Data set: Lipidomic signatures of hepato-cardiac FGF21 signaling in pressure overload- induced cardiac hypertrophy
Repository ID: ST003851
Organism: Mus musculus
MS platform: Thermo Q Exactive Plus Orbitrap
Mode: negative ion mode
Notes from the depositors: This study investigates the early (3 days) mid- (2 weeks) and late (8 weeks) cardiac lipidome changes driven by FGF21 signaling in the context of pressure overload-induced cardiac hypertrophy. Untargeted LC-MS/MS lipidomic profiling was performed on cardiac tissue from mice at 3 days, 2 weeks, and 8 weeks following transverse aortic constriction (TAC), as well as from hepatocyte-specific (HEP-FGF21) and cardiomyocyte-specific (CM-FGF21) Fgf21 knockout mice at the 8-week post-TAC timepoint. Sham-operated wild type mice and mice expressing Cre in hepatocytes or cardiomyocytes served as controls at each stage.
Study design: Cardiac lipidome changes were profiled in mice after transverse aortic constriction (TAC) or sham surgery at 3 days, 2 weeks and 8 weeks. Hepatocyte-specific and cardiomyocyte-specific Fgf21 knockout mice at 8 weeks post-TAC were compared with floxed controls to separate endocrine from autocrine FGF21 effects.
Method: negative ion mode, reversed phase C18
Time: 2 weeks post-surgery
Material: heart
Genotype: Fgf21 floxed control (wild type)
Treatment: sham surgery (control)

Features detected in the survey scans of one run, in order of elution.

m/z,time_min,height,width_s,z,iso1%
323.8852,2.99,6.4e4,6,-,-
259.9042,3.00,1.1e5,10,-,-
293.1763,3.00,9.0e4,11,-,-
565.7146,3.00,8.4e4,11,-,-
203.8565,3.00,8.3e4,11,-,-
419.0330,3.00,7.7e4,15,-,-
492.7818,3.00,6.8e4,8,-,-
224.9952,3.00,6.5e4,15,-,-
906.0137,3.00,6.5e4,6,-,-
161.9124,3.01,2.5e5,9,-,-
473.2830,3.01,1.1e5,9,-,-
190.8584,3.01,1.1e5,36,-,-
547.0218,3.01,8.6e4,13,-,-
227.9067,3.01,8.0e4,44,-,-
314.8662,3.01,7.5e4,93,-,-
359.0143,3.01,7.2e4,16,-,-
192.8555,3.01,7.1e4,62,-,-
519.0269,3.01,6.6e4,18,-,-
593.0437,3.01,6.4e4,16,-,-
230.9879,3.02,6.8e4,5,-,-
627.0287,3.02,6.6e4,17,-,-
217.8777,3.03,1.4e5,108,-,-
220.8869,3.03,8.9e4,10,-,-
369.0361,3.03,8.3e4,14,-,-
305.0233,3.03,7.5e4,15,-,-
245.0043,3.03,7.3e4,7,-,-
495.0288,3.03,6.5e4,19,-,-
291.0076,3.04,1.2e5,15,-,-
401.0059,3.04,7.6e4,17,-,-
481.0131,3.05,6.8e4,19,-,-
276.9916,3.05,6.5e4,16,-,-
324.8948,3.16,6.8e4,43,-,-
492.3468,3.17,1.5e5,6,1,30
839.4884,3.25,2.9e5,6,1,49
494.3625,3.27,7.6e4,5,-,-
256.9554,3.29,7.4e4,34,-,-
864.5416,3.29,7.3e4,6,1,57
815.4885,3.34,2.1e5,6,1,46
511.2774,3.35,1.3e5,5,1,25
300.7846,3.42,8.6e4,85,-,-
234.8197,3.42,8.2e4,50,-,-
222.8840,3.45,6.8e4,14,-,-
866.5565,3.48,2.1e5,10,1,55
864.5414,3.49,1.0e5,9,-,-
791.4884,3.52,2.1e5,6,1,47
882.5521,3.53,1.3e5,24,1,47
212.9974,3.54,7.7e4,10,-,-
818.5569,3.58,6.5e4,7,-,-
650.4414,3.59,1.1e5,7,-,-
767.4881,3.62,1.7e5,7,1,48
778.5046,3.62,9.6e4,8,1,64
776.4886,3.66,7.0e4,5,1,44
879.5047,3.74,9.7e4,6,1,49
230.9883,3.74,7.0e4,7,-,-
802.5046,3.74,6.6e4,8,1,51
805.5236,3.75,6.8e4,15,-,-
633.4381,3.77,1.0e5,5,1,47
243.8993,3.78,1.2e5,110,-,-
804.5203,3.78,1.1e5,19,-,-
415.2119,3.78,1.0e5,5,-,-
245.0042,3.78,7.4e4,5,-,-
386.2092,3.80,2.8e5,5,1,20
202.8583,3.80,7.7e4,31,-,-
273.0171,3.81,1.1e5,14,-,-
337.0299,3.81,8.6e4,12,-,-
242.9058,3.81,8.1e4,158,-,-
344.9986,3.81,6.9e4,12,-,-
369.0362,3.81,6.5e4,12,-,-
511.2774,3.82,1.5e5,5,-,-
526.1702,3.83,1.1e5,5,-,-
412.1930,3.84,2.0e5,6,-,-
855.5043,3.84,1.1e5,5,1,56
180.9884,3.84,1.0e5,27,-,-
245.0042,3.86,6.7e4,3,-,-
212.9974,3.89,7.6e4,39,-,-
230.9882,3.89,6.8e4,5,-,-
409.2059,3.89,6.5e4,4,-,-
197.8558,3.97,8.8e4,51,-,-
417.8766,4.00,8.2e4,88,-,-
793.5040,4.05,3.3e5,6,1,45
662.4649,4.06,8.4e4,6,1,68
638.4413,4.06,7.5e4,8,1,35
200.8508,4.07,1.7e5,102,-,-
867.5197,4.09,2.3e5,6,1,44
782.4781,4.11,3.1e5,6,1,49
843.5196,4.12,1.7e5,6,1,57
854.4993,4.12,1.2e5,10,-,-
819.5200,4.14,3.1e5,7,1,43
905.5204,4.15,1.4e5,7,1,59
229.8613,4.26,1.3e5,71,-,-
473.8233,4.27,6.5e4,99,-,-
647.4542,4.28,7.0e4,6,-,-
822.5308,4.30,2.4e5,9,1,52
219.8323,4.30,2.0e5,55,-,-
244.8971,4.32,1.1e5,108,-,-
831.5036,4.34,9.2e4,17,-,-
830.4995,4.38,1.3e5,12,-,-
796.5171,4.40,8.2e4,11,1,52
855.5041,4.41,2.3e5,7,1,55
894.5886,4.41,1.2e5,12,1,52
910.5836,4.42,6.7e4,15,1,75
869.5352,4.43,9.1e4,6,1,51
793.5039,4.44,9.0e4,6,1,50
817.5041,4.45,1.6e5,7,1,49
220.8868,4.46,9.7e4,9,-,-
907.5359,4.46,7.7e4,7,1,64
245.0043,4.47,7.3e4,17,-,-
446.8045,4.48,7.1e4,104,-,-
1021.4765,4.49,1.2e5,9,1,57
402.8815,4.49,1.1e5,63,-,-
821.5911,4.49,9.8e4,6,1,66
230.9881,4.49,7.6e4,9,-,-
717.4723,4.50,9.5e4,7,1,47
758.4777,4.51,8.5e4,14,-,-
795.5202,4.52,1.4e5,7,-,-
882.5513,4.53,8.5e4,7,1,55
772.5147,4.54,9.0e4,10,1,53
277.8750,4.56,1.1e5,56,-,-
283.7818,4.57,1.1e5,80,-,-
287.9039,4.61,2.1e5,70,-,-
832.5151,4.63,8.4e4,15,-,-
806.5359,4.64,1.9e5,8,1,50
761.5461,4.64,1.0e5,7,-,-
183.8551,4.64,6.5e4,37,-,-
804.5199,4.66,1.4e5,8,1,50
322.7983,4.66,7.4e4,45,-,-
349.8173,4.70,1.2e5,52,-,-
743.4881,4.72,1.6e5,12,-,-
413.0259,4.72,6.9e4,12,-,-
212.9973,4.73,1.1e5,7,-,-
216.8455,4.73,8.2e4,70,-,-
245.0038,4.73,7.0e4,4,-,-
1070.4921,4.73,6.5e4,7,-,-
332.8274,4.74,2.0e5,13,-,-
1071.4916,4.74,1.3e5,7,1,70
243.9136,4.74,8.8e4,42,-,-
932.4248,4.74,8.5e4,7,-,-
204.9886,4.74,8.5e4,103,-,-
230.9879,4.74,8.1e4,5,-,-
284.9971,4.74,7.7e4,39,-,-
884.4189,4.74,7.6e4,6,1,69
381.0001,4.74,6.6e4,16,-,-
933.4232,4.75,2.1e5,7,1,59
860.5460,4.75,1.8e5,7,1,60
301.9559,4.75,1.4e5,32,-,-
762.5093,4.75,8.2e4,18,1,47
276.9916,4.75,7.8e4,54,-,-
744.4918,4.75,6.7e4,21,-,-
938.5937,4.76,1.2e5,7,1,52
347.0140,4.76,7.8e4,9,-,-
220.9837,4.76,7.7e4,137,-,-
349.0136,4.76,6.5e4,9,-,-
257.0053,4.77,7.5e4,44,-,-
359.8462,4.78,1.5e5,28,-,-
358.8484,4.78,8.6e4,36,-,-
997.4762,4.81,8.0e4,8,-,-
435.0080,4.82,6.8e4,70,-,-
409.3119,4.84,2.8e5,6,1,34
734.4779,4.84,1.0e5,7,1,49
834.5310,4.86,2.0e5,7,1,59
795.5197,4.87,9.2e4,8,-,-
984.4435,4.87,6.9e4,7,1,66
459.0278,4.87,6.7e4,62,-,-
874.5622,4.88,3.1e5,8,1,58
971.4605,4.88,1.3e5,6,1,55
825.5382,4.88,1.1e5,4,-,-
194.9879,4.88,1.0e5,62,-,-
212.9972,4.89,8.8e4,7,-,-
245.0042,4.89,8.3e4,9,-,-
970.4615,4.89,7.7e4,7,-,-
367.0042,4.89,7.0e4,18,-,-
308.9982,4.90,1.1e5,65,-,-
230.9881,4.91,7.0e4,9,-,-
283.0213,4.91,6.9e4,15,-,-
295.0015,4.91,6.8e4,39,-,-
477.0184,4.91,6.5e4,33,-,-
245.0040,4.93,7.2e4,3,-,-
722.4990,4.97,1.0e5,7,1,43
821.5356,4.97,9.2e4,9,-,-
856.5510,4.99,1.8e5,9,1,62
973.4770,4.99,1.3e5,7,1,49
221.0037,4.99,7.2e4,54,-,-
972.4782,4.99,6.9e4,6,-,-
192.9885,5.00,1.1e5,22,-,-
894.4814,5.01,6.5e4,6,-,-
230.9880,5.02,7.8e4,6,-,-
307.0024,5.03,8.2e4,43,-,-
449.0069,5.03,7.3e4,32,-,-
513.0192,5.03,6.6e4,67,-,-
323.0139,5.04,1.5e5,63,-,-
305.0232,5.04,1.1e5,41,-,-
499.0210,5.04,6.8e4,40,-,-
772.4946,5.06,1.5e5,8,1,54
804.4990,5.06,1.2e5,8,1,47
391.0023,5.06,8.1e4,36,-,-
187.9773,5.06,7.4e4,12,-,-
749.5459,5.07,1.5e5,8,1,40
1047.4923,5.07,7.6e4,7,1,58
356.9083,5.07,6.7e4,16,-,-
343.8534,5.08,1.1e5,20,-,-
287.0127,5.08,7.2e4,51,-,-
245.0042,5.10,8.7e4,11,-,-
341.8580,5.11,2.8e5,26,-,-
222.9995,5.11,1.3e5,58,-,-
314.8610,5.11,1.1e5,16,-,-
230.9881,5.11,8.0e4,12,-,-
806.4988,5.12,3.3e5,12,1,54
860.5466,5.12,1.7e5,7,1,55
273.0170,5.12,1.5e5,60,-,-
267.0064,5.12,8.5e4,53,-,-
503.0158,5.12,6.7e4,73,-,-
962.5237,5.13,9.5e4,13,1,61
319.0026,5.14,9.2e4,42,-,-
731.4880,5.14,7.7e4,7,-,-
997.4758,5.15,2.0e5,14,1,59
858.5661,5.15,1.4e5,12,1,53
437.0234,5.15,1.2e5,77,-,-
368.9997,5.15,9.9e4,55,-,-
411.0103,5.15,6.4e4,5,-,-
996.4770,5.16,1.1e5,11,-,-
788.5247,5.16,9.8e4,19,1,53
786.5093,5.17,1.9e5,7,1,55
212.9974,5.17,1.0e5,17,-,-
916.5337,5.17,7.0e4,11,-,-
244.9853,5.18,6.9e4,52,-,-
220.8868,5.20,1.5e5,5,-,-
960.4436,5.20,7.9e4,5,1,62
187.0965,5.20,7.8e4,19,-,-
748.5144,5.22,1.3e5,13,1,46
269.0056,5.24,6.6e4,55,-,-
862.5618,5.25,1.1e5,5,-,-
301.0119,5.25,8.6e4,56,-,-
413.0060,5.25,8.3e4,30,-,-
475.0221,5.25,6.9e4,39,-,-
212.9971,5.26,1.3e5,2,-,-
197.0022,5.26,1.2e5,76,-,-
262.9952,5.26,1.0e5,47,-,-
289.0118,5.26,8.7e4,46,-,-
224.9980,5.26,7.7e4,61,-,-
399.0102,5.26,7.3e4,38,-,-
415.0216,5.27,1.2e5,65,-,-
332.9985,5.27,9.7e4,33,-,-
216.9923,5.27,7.8e4,79,-,-
331.0030,5.27,7.3e4,53,-,-
375.0091,5.27,7.0e4,25,-,-
675.0469,5.28,9.9e4,5,-,-
377.0250,5.28,8.8e4,51,-,-
513.0363,5.28,7.4e4,40,-,-
358.9956,5.28,6.9e4,41,-,-
812.5460,5.28,6.6e4,4,-,-
419.0328,5.29,1.2e5,16,-,-
943.5525,5.29,1.2e5,8,-,-
493.0497,5.29,8.9e4,22,-,-
601.0311,5.29,7.7e4,57,-,-
271.0212,5.29,7.6e4,17,-,-
493.0130,5.29,7.4e4,29,-,-
573.0375,5.29,7.1e4,59,-,-
425.0261,5.29,6.9e4,11,-,-
645.0374,5.29,6.9e4,17,-,-
575.0163,5.29,6.6e4,36,-,-
523.0403,5.29,6.4e4,61,-,-
173.9250,5.30,1.6e5,17,-,-
187.9772,5.30,1.1e5,25,-,-
501.0364,5.30,1.0e5,76,-,-
245.0042,5.30,9.5e4,13,-,-
399.0269,5.30,7.8e4,59,-,-
603.0477,5.30,7.6e4,39,-,-
577.0492,5.30,6.5e4,5,-,-
161.8928,5.32,1.1e5,13,-,-
537.0181,5.32,9.6e4,51,-,-
463.0396,5.32,8.0e4,18,-,-
864.5325,5.33,2.4e5,12,-,-
465.0181,5.33,1.1e5,47,-,-
202.9388,5.33,1.0e5,14,-,-
583.0397,5.33,9.3e4,59,-,-
479.0339,5.33,9.1e4,31,-,-
796.5138,5.33,8.3e4,9,-,-
649.0324,5.33,8.3e4,9,-,-
169.0070,5.33,7.5e4,55,-,-
571.0215,5.33,7.1e4,10,-,-
485.0052,5.33,6.8e4,4,-,-
585.0191,5.33,6.7e4,7,-,-
228.9913,5.33,6.6e4,35,-,-
331.0217,5.33,6.6e4,9,-,-
790.5407,5.33,6.6e4,5,-,-
763.5131,5.34,2.0e5,5,-,-
180.9723,5.34,1.2e5,21,-,-
365.0248,5.34,1.1e5,57,-,-
201.9400,5.34,9.6e4,16,-,-
389.0062,5.34,9.5e4,34,-,-
158.8918,5.34,8.9e4,11,-,-
297.0170,5.34,8.4e4,27,-,-
545.0428,5.34,8.2e4,13,-,-
385.0313,5.34,8.1e4,59,-,-
928.5116,5.34,7.5e4,8,-,-
465.0546,5.34,7.5e4,10,-,-
525.0191,5.34,7.2e4,52,-,-
873.7134,5.34,6.9e4,6,-,-
627.0291,5.34,6.7e4,58,-,-
721.0321,5.34,6.7e4,8,-,-
635.0539,5.34,6.7e4,10,-,-
505.0324,5.34,6.6e4,12,-,-
988.5385,5.35,3.2e5,13,1,75
160.8914,5.35,1.5e5,12,-,-
156.8935,5.35,1.3e5,14,-,-
190.8873,5.35,1.0e5,14,-,-
852.5760,5.35,9.1e4,7,1,72
203.9401,5.35,7.7e4,10,-,-
295.0014,5.35,7.7e4,27,-,-
336.9935,5.35,7.5e4,26,-,-
597.0556,5.35,7.4e4,36,-,-
198.9410,5.35,7.1e4,115,-,-
693.0383,5.35,6.9e4,21,-,-
447.0275,5.36,1.6e5,3,-,-
865.5364,5.36,1.4e5,7,1,44
469.0296,5.36,1.2e5,79,-,-
891.5511,5.36,1.0e5,18,-,-
908.4236,5.36,9.7e4,10,-,-
230.9879,5.36,9.2e4,7,-,-
401.0425,5.36,8.9e4,63,-,-
245.0039,5.36,8.0e4,3,-,-
595.0401,5.36,7.9e4,28,-,-
449.0064,5.36,7.7e4,4,-,-
215.0130,5.36,7.4e4,61,-,-
216.0125,5.36,7.3e4,5,-,-
425.0061,5.36,7.3e4,6,-,-
473.0052,5.36,7.2e4,37,-,-
559.0217,5.36,6.7e4,36,-,-
581.0440,5.36,6.7e4,39,-,-
603.0286,5.36,6.4e4,6,-,-
495.0089,5.36,6.4e4,13,-,-
214.9931,5.37,1.1e5,107,-,-
164.8943,5.37,9.2e4,40,-,-
169.0858,5.37,8.6e4,10,-,-
284.9970,5.37,8.6e4,30,-,-
547.0583,5.37,8.0e4,20,-,-
697.0500,5.37,7.8e4,47,-,-
467.0341,5.37,7.8e4,99,-,-
653.0447,5.37,7.2e4,22,-,-
200.9391,5.37,6.9e4,13,-,-
467.0145,5.37,6.6e4,55,-,-
239.0143,5.37,6.6e4,42,-,-
561.0370,5.38,1.1e5,20,-,-
202.9929,5.38,1.1e5,23,-,-
429.0372,5.38,9.6e4,23,-,-
185.0021,5.38,9.5e4,18,-,-
643.0409,5.38,9.1e4,80,-,-
481.0301,5.38,7.7e4,46,-,-
521.0442,5.38,7.7e4,22,-,-
451.0027,5.38,7.7e4,65,-,-
159.8926,5.39,1.4e5,12,-,-
860.4191,5.39,1.3e5,6,1,56
804.5199,5.39,1.1e5,8,-,-
265.0107,5.39,1.0e5,118,-,-
413.0060,5.39,9.5e4,19,-,-
565.0487,5.39,9.1e4,16,-,-
385.0115,5.39,8.4e4,61,-,-
178.9950,5.39,7.9e4,4,-,-
821.5354,5.39,7.5e4,7,-,-
236.9954,5.39,7.5e4,95,-,-
549.0376,5.39,6.8e4,26,-,-
909.4224,5.40,2.3e5,8,-,-
814.5166,5.40,1.3e5,11,-,-
433.0121,5.40,1.2e5,26,-,-
413.0257,5.40,9.2e4,11,-,-
367.0206,5.40,8.8e4,45,-,-
277.0108,5.40,8.8e4,31,-,-
303.0076,5.40,8.3e4,20,-,-
433.0486,5.40,7.9e4,57,-,-
445.0320,5.40,7.7e4,50,-,-
625.0499,5.40,7.3e4,90,-,-
255.0061,5.40,6.5e4,6,-,-
819.5198,5.41,9.3e4,10,-,-
171.0063,5.41,7.6e4,67,-,-
661.0319,5.41,7.2e4,53,-,-
657.0566,5.41,7.1e4,38,-,-
260.9994,5.41,7.1e4,38,-,-
443.0159,5.41,6.8e4,13,-,-
581.0245,5.41,6.7e4,15,-,-
179.0115,5.41,6.7e4,17,-,-
461.0068,5.41,6.6e4,15,-,-
271.0013,5.41,6.5e4,75,-,-
423.0082,5.42,1.1e5,23,-,-
403.0216,5.42,9.2e4,39,-,-
212.9971,5.42,8.5e4,3,-,-
822.5316,5.42,8.0e4,8,-,-
207.0043,5.42,7.8e4,59,-,-
807.5389,5.42,7.6e4,18,-,-
591.0280,5.42,7.4e4,15,-,-
607.0411,5.42,7.2e4,11,-,-
619.0216,5.42,7.1e4,93,-,-
315.0279,5.42,6.6e4,9,-,-
1022.4924,5.43,2.9e5,18,-,-
942.5491,5.43,2.2e5,17,-,-
226.9943,5.43,1.5e5,23,-,-
910.4243,5.43,1.3e5,7,-,-
533.0426,5.43,1.0e5,28,-,-
720.4911,5.43,8.5e4,13,-,-
223.0194,5.43,8.5e4,63,-,-
561.0187,5.43,7.8e4,7,-,-
